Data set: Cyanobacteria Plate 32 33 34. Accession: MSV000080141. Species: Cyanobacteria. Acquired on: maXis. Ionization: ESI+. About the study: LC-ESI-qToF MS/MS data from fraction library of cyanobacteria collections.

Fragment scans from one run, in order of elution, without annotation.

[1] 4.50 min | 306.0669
	<peak mz="306.0656" i="21"/>
	<peak mz="289.0768" i="3"/>
	<peak mz="288.0784" i="12"/>
	<peak mz="287.0812" i="24"/>
	<peak mz="269.9991" i="3"/>
	<peak mz="183.0583" i="11"/>
	<peak mz="157.0797" i="7"/>
	<peak mz="152.9457" i="6"/>
	<peak mz="142.0479" i="7"/>
	<peak mz="141.0560" i="12"/>
	<peak mz="140.0526" i="100"/>
	<peak mz="125.0288" i="15"/>
	<peak mz="124.0234" i="4"/>
	<peak mz="98.0078" i="7"/>

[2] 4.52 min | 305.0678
	<peak mz="305.0687" i="17"/>
	<peak mz="288.0766" i="12"/>
	<peak mz="287.0807" i="16"/>
	<peak mz="234.0322" i="3"/>
	<peak mz="183.0580" i="7"/>
	<peak mz="153.0439" i="3"/>
	<peak mz="142.0527" i="4"/>
	<peak mz="141.0551" i="15"/>
	<peak mz="140.0529" i="100"/>
	<peak mz="125.0298" i="4"/>
	<peak mz="99.0137" i="4"/>
	<peak mz="98.0067" i="6"/>

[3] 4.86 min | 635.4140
	<peak mz="504.3415" i="10"/>
	<peak mz="378.2433" i="6"/>
	<peak mz="377.2433" i="20"/>
	<peak mz="266.1632" i="6"/>
	<peak mz="265.1618" i="22"/>
	<peak mz="264.1597" i="100"/>
	<peak mz="152.0780" i="9"/>
	<peak mz="151.0750" i="73"/>
	<peak mz="111.0433" i="8"/>

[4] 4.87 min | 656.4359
	<peak mz="656.4355" i="100"/>
	<peak mz="624.4140" i="2"/>
	<peak mz="474.3365" i="1"/>
	<peak mz="462.3046" i="2"/>
	<peak mz="430.2644" i="2"/>
	<peak mz="394.2849" i="2"/>
	<peak mz="393.2841" i="6"/>
	<peak mz="363.2452" i="1"/>
	<peak mz="362.2468" i="4"/>
	<peak mz="361.2507" i="2"/>
	<peak mz="357.2088" i="3"/>
	<peak mz="337.2133" i="2"/>
	<peak mz="306.1786" i="2"/>
	<peak mz="286.1436" i="2"/>
	<peak mz="249.1673" i="2"/>
	<peak mz="248.1650" i="3"/>
	<peak mz="220.1710" i="2"/>
	<peak mz="206.1509" i="2"/>
	<peak mz="135.0797" i="4"/>

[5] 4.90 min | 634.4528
	<peak mz="504.3438" i="5"/>
	<peak mz="378.2480" i="4"/>
	<peak mz="377.2447" i="18"/>
	<peak mz="265.1638" i="19"/>
	<peak mz="264.1610" i="100"/>
	<peak mz="152.0790" i="7"/>
	<peak mz="151.0762" i="70"/>

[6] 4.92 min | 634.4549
	<peak mz="504.3454" i="5"/>
	<peak mz="378.2474" i="4"/>
	<peak mz="377.2448" i="16"/>
	<peak mz="265.1638" i="20"/>
	<peak mz="264.1616" i="100"/>
	<peak mz="152.0789" i="7"/>
	<peak mz="151.0768" i="75"/>
	<peak mz="111.0445" i="3"/>

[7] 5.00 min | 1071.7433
	<peak mz="658.4454" i="9"/>
	<peak mz="657.4370" i="36"/>
	<peak mz="656.4349" i="100"/>
	<peak mz="439.3048" i="5"/>
	<peak mz="438.2950" i="12"/>

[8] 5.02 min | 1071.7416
	<peak mz="659.4388" i="7"/>
	<peak mz="658.4476" i="11"/>
	<peak mz="657.4378" i="84"/>
	<peak mz="656.5616" i="9"/>
	<peak mz="656.4367" i="100"/>
	<peak mz="439.3001" i="5"/>
	<peak mz="438.3001" i="30"/>

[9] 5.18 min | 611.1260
	<peak mz="611.1244" i="66"/>
	<peak mz="609.1304" i="73"/>
	<peak mz="413.0605" i="20"/>
	<peak mz="412.0654" i="17"/>
	<peak mz="411.0635" i="49"/>
	<peak mz="410.0675" i="10"/>
	<peak mz="409.0663" i="43"/>
	<peak mz="256.9875" i="14"/>
	<peak mz="254.9924" i="51"/>
	<peak mz="253.9966" i="11"/>
	<peak mz="252.9959" i="59"/>
	<peak mz="217.0170" i="9"/>
	<peak mz="191.0203" i="22"/>
	<peak mz="189.0240" i="34"/>
	<peak mz="183.0575" i="21"/>
	<peak mz="183.0387" i="11"/>
	<peak mz="181.0410" i="42"/>
	<peak mz="155.0456" i="12"/>
	<peak mz="153.0461" i="55"/>
	<peak mz="145.0648" i="13"/>
	<peak mz="140.0525" i="100"/>
	<peak mz="117.0684" i="10"/>

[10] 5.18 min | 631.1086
	<peak mz="631.1085" i="4"/>
	<peak mz="597.1338" i="3"/>
	<peak mz="504.3425" i="4"/>
	<peak mz="377.2455" i="15"/>
	<peak mz="264.1599" i="100"/>
	<peak mz="152.0789" i="5"/>
	<peak mz="151.0755" i="76"/>
	<peak mz="111.0435" i="6"/>

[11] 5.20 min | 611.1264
	<peak mz="611.1270" i="68"/>
	<peak mz="609.1284" i="76"/>
	<peak mz="413.0611" i="19"/>
	<peak mz="411.0635" i="39"/>
	<peak mz="410.0697" i="9"/>
	<peak mz="409.0670" i="41"/>
	<peak mz="256.9895" i="16"/>
	<peak mz="254.9920" i="57"/>
	<peak mz="253.9988" i="8"/>
	<peak mz="252.9943" i="54"/>
	<peak mz="217.0186" i="8"/>
	<peak mz="191.0209" i="16"/>
	<peak mz="189.0228" i="29"/>
	<peak mz="183.0583" i="9"/>
	<peak mz="183.0389" i="13"/>
	<peak mz="181.0413" i="31"/>
	<peak mz="155.0428" i="12"/>
	<peak mz="153.0466" i="32"/>
	<peak mz="145.0633" i="13"/>
	<peak mz="141.0552" i="14"/>
	<peak mz="140.0527" i="100"/>
	<peak mz="117.0692" i="11"/>

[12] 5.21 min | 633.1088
	<peak mz="504.3441" i="5"/>
	<peak mz="378.2482" i="4"/>
	<peak mz="377.2436" i="16"/>
	<peak mz="265.1627" i="22"/>
	<peak mz="264.1593" i="100"/>
	<peak mz="236.1645" i="6"/>
	<peak mz="210.1478" i="3"/>
	<peak mz="152.0783" i="4"/>
	<peak mz="151.0752" i="63"/>

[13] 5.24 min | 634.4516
	<peak mz="504.3413" i="4"/>
	<peak mz="377.2422" i="10"/>
	<peak mz="265.1611" i="14"/>
	<peak mz="264.1592" i="100"/>
	<peak mz="152.0776" i="5"/>
	<peak mz="151.0756" i="51"/>

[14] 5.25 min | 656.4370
	<peak mz="656.4340" i="9"/>
	<peak mz="477.3523" i="11"/>
	<peak mz="476.3497" i="38"/>
	<peak mz="364.2678" i="13"/>
	<peak mz="363.2653" i="52"/>
	<peak mz="251.1837" i="18"/>
	<peak mz="250.1813" i="100"/>
	<peak mz="222.1853" i="14"/>

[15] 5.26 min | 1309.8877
	<peak mz="678.4413" i="8"/>
	<peak mz="677.4426" i="37"/>
	<peak mz="676.4390" i="96"/>
	<peak mz="659.4354" i="4"/>
	<peak mz="658.4402" i="12"/>
	<peak mz="657.4378" i="41"/>
	<peak mz="656.5223" i="4"/>
	<peak mz="656.4364" i="100"/>

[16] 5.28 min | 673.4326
	<peak mz="673.4335" i="21"/>
	<peak mz="670.3634" i="4"/>
	<peak mz="427.2702" i="5"/>
	<peak mz="385.2481" i="4"/>
	<peak mz="367.7266" i="4"/>
	<peak mz="367.2190" i="4"/>
	<peak mz="348.7016" i="5"/>
	<peak mz="347.7104" i="5"/>
	<peak mz="347.2062" i="34"/>
	<peak mz="347.0525" i="4"/>
	<peak mz="346.7054" i="100"/>
	<peak mz="250.1822" i="3"/>

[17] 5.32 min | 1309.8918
	<peak mz="679.4412" i="3"/>
	<peak mz="678.4529" i="8"/>
	<peak mz="677.4457" i="27"/>
	<peak mz="676.4429" i="68"/>
	<peak mz="659.4407" i="3"/>
	<peak mz="658.4500" i="16"/>
	<peak mz="657.4391" i="32"/>
	<peak mz="656.5258" i="4"/>
	<peak mz="656.4373" i="100"/>

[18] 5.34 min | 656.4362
	<peak mz="656.4359" i="11"/>
	<peak mz="477.3525" i="8"/>
	<peak mz="476.3491" i="35"/>
	<peak mz="364.2673" i="10"/>
	<peak mz="363.2648" i="50"/>
	<peak mz="251.1831" i="16"/>
	<peak mz="250.1810" i="100"/>
	<peak mz="222.1859" i="16"/>

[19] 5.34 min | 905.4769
	<peak mz="905.4766" i="100"/>
	<peak mz="903.4708" i="14"/>
	<peak mz="839.4732" i="8"/>
	<peak mz="834.4315" i="5"/>
	<peak mz="833.4276" i="10"/>
	<peak mz="677.4521" i="7"/>
	<peak mz="494.2834" i="11"/>
	<peak mz="224.1115" i="5"/>

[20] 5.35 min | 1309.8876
	<peak mz="905.4943" i="4"/>
	<peak mz="678.4490" i="10"/>
	<peak mz="677.4412" i="58"/>
	<peak mz="676.4402" i="100"/>
	<peak mz="657.4381" i="29"/>
	<peak mz="656.4353" i="83"/>

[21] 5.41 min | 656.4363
	<peak mz="656.4354" i="46"/>
	<peak mz="637.4332" i="4"/>
	<peak mz="477.3504" i="11"/>
	<peak mz="476.3480" i="30"/>
	<peak mz="364.2688" i="12"/>
	<peak mz="363.2640" i="43"/>
	<peak mz="251.1836" i="17"/>
	<peak mz="250.1810" i="100"/>
	<peak mz="223.1880" i="4"/>
	<peak mz="222.1866" i="17"/>
	<peak mz="196.1345" i="4"/>

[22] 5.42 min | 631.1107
	<peak mz="631.1135" i="5"/>
	<peak mz="504.3464" i="8"/>
	<peak mz="378.2443" i="6"/>
	<peak mz="377.2442" i="15"/>
	<peak mz="289.0999" i="6"/>
	<peak mz="264.1597" i="95"/>
	<peak mz="151.0758" i="100"/>
	<peak mz="140.0532" i="12"/>
	<peak mz="111.0424" i="7"/>

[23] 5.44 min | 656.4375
	<peak mz="656.4374" i="39"/>
	<peak mz="478.3528" i="3"/>
	<peak mz="477.3531" i="15"/>
	<peak mz="476.3491" i="28"/>
	<peak mz="393.2834" i="3"/>
	<peak mz="365.2691" i="4"/>
	<peak mz="364.2700" i="16"/>
	<peak mz="363.2647" i="46"/>
	<peak mz="251.1834" i="20"/>
	<peak mz="250.1811" i="100"/>
	<peak mz="222.1848" i="15"/>

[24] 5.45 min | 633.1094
	<peak mz="633.1058" i="3"/>
	<peak mz="631.1160" i="6"/>
	<peak mz="505.3454" i="3"/>
	<peak mz="504.3450" i="4"/>
	<peak mz="377.2445" i="23"/>
	<peak mz="266.1659" i="5"/>
	<peak mz="265.1644" i="20"/>
	<peak mz="264.1602" i="100"/>
	<peak mz="219.1190" i="5"/>
	<peak mz="152.0770" i="7"/>
	<peak mz="151.0757" i="75"/>
	<peak mz="111.0439" i="5"/>

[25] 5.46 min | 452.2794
	<peak mz="452.2785" i="72"/>
	<peak mz="435.2728" i="11"/>
	<peak mz="434.2662" i="18"/>
	<peak mz="426.2975" i="6"/>
	<peak mz="425.2976" i="21"/>
	<peak mz="424.2960" i="54"/>
	<peak mz="420.2520" i="9"/>
	<peak mz="406.2838" i="9"/>
	<peak mz="396.3077" i="6"/>
	<peak mz="337.2634" i="14"/>
	<peak mz="335.2096" i="6"/>
	<peak mz="322.2038" i="5"/>
	<peak mz="307.2155" i="5"/>
	<peak mz="256.1444" i="8"/>
	<peak mz="253.1692" i="9"/>
	<peak mz="252.1537" i="5"/>
	<peak mz="239.1512" i="5"/>
	<peak mz="235.1143" i="12"/>
	<peak mz="234.1102" i="100"/>
	<peak mz="229.1350" i="5"/>
	<peak mz="208.0915" i="17"/>
	<peak mz="194.0771" i="6"/>

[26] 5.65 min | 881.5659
	<peak mz="454.2804" i="7"/>
	<peak mz="453.2817" i="35"/>
	<peak mz="452.2783" i="100"/>
	<peak mz="436.2772" i="3"/>
	<peak mz="434.2670" i="7"/>
	<peak mz="279.1721" i="8"/>
	<peak mz="245.1365" i="3"/>
	<peak mz="244.1350" i="9"/>
	<peak mz="234.1154" i="3"/>
	<peak mz="230.1174" i="6"/>
	<peak mz="208.0951" i="4"/>
	<peak mz="181.0976" i="3"/>
	<peak mz="180.0951" i="6"/>
	<peak mz="179.0917" i="65"/>

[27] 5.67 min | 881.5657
	<peak mz="545.3583" i="5"/>
	<peak mz="469.2075" i="6"/>
	<peak mz="454.2882" i="7"/>
	<peak mz="453.2796" i="29"/>
	<peak mz="452.2777" i="100"/>
	<peak mz="436.2804" i="4"/>
	<peak mz="434.2640" i="6"/>
	<peak mz="361.2322" i="7"/>
	<peak mz="279.1723" i="6"/>
	<peak mz="248.1266" i="6"/>
	<peak mz="244.1328" i="6"/>
	<peak mz="230.1176" i="14"/>
	<peak mz="180.0944" i="13"/>
	<peak mz="179.0920" i="85"/>

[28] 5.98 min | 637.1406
	<peak mz="637.1354" i="12"/>
	<peak mz="635.1387" i="8"/>
	<peak mz="619.4459" i="3"/>
	<peak mz="507.3624" i="4"/>
	<peak mz="506.3601" i="6"/>
	<peak mz="381.2679" i="5"/>
	<peak mz="380.2608" i="3"/>
	<peak mz="379.2567" i="20"/>
	<peak mz="337.1012" i="5"/>
	<peak mz="267.1774" i="20"/>
	<peak mz="266.1750" i="100"/>
	<peak mz="238.1822" i="5"/>
	<peak mz="210.1447" i="6"/>
	<peak mz="154.0943" i="7"/>
	<peak mz="153.0909" i="56"/>
	<peak mz="141.0565" i="3"/>
	<peak mz="140.0529" i="26"/>
	<peak mz="121.0633" i="4"/>
	<peak mz="111.0805" i="10"/>
	<peak mz="111.0431" i="13"/>
	<peak mz="98.0084" i="4"/>

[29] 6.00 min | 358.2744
	<peak mz="358.2719" i="100"/>
	<peak mz="228.1348" i="16"/>
	<peak mz="227.1267" i="44"/>
	<peak mz="165.0909" i="13"/>
	<peak mz="131.0915" i="11"/>
	<peak mz="121.0658" i="22"/>
	<peak mz="117.0705" i="12"/>

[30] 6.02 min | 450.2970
	<peak mz="450.2975" i="100"/>
	<peak mz="448.7666" i="6"/>
	<peak mz="425.2944" i="4"/>
	<peak mz="424.2939" i="6"/>
	<peak mz="365.2573" i="8"/>
	<peak mz="179.0906" i="14"/>
	<peak mz="164.0682" i="4"/>
